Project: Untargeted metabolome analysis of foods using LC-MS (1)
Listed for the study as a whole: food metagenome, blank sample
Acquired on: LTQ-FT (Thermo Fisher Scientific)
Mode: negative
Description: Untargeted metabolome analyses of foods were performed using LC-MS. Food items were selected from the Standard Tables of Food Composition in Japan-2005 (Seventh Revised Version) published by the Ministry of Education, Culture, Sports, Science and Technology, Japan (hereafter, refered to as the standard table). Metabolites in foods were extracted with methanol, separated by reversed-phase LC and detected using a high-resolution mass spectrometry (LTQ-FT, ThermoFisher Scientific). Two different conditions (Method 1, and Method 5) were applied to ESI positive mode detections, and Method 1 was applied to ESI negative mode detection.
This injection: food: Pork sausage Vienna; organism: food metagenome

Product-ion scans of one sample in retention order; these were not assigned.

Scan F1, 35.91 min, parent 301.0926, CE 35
strong (>30%): 123.978 139.023
weak (<5%): 286.145

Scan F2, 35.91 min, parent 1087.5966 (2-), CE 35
strong (>30%): 1043.605 1065.609
medium (5-30%): 1034.711 1056.526
weak (<5%): 1069.109

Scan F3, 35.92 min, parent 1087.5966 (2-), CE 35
strong (>30%): 1043.826 1065.846
medium (5-30%): 1034.866 1056.946

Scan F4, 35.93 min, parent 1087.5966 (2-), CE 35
strong (>30%): 1044.193 1066.236
medium (5-30%): 1035.230 1057.356

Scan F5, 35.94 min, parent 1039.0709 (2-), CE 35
strong (>30%): 899.647 921.853 943.764 1008.180 1017.211
medium (5-30%): 935.031 973.516 994.930 995.559 1018.085 1021.298
weak (<5%): 769.389 1015.028

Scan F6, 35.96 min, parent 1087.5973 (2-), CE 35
strong (>30%): 1043.837 1065.860
medium (5-30%): 1034.883 1056.897

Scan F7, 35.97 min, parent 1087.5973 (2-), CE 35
strong (>30%): 1043.553 1065.602
medium (5-30%): 1034.613 1056.612
weak (<5%): 1966.380

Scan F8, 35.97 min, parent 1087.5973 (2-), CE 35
strong (>30%): 1044.229 1066.026
medium (5-30%): 1056.979 1066.695 1985.794
weak (<5%): 1022.207 1034.970 1035.667 1057.727

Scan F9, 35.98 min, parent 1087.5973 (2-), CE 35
strong (>30%): 1044.405 1066.438 1067.180
medium (5-30%): 1035.578 1045.182 1057.607
weak (<5%): 971.270

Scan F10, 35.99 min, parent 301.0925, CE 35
strong (>30%): 138.910 139.916
medium (5-30%): 123.905 124.908 242.154 256.216 258.110 266.010 287.222
weak (<5%): 190.032 283.978

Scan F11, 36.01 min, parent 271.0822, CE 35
strong (>30%): 108.924

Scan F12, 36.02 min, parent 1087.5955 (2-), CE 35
strong (>30%): 1043.841 1065.835
medium (5-30%): 1034.800 1056.898
weak (<5%): 906.790
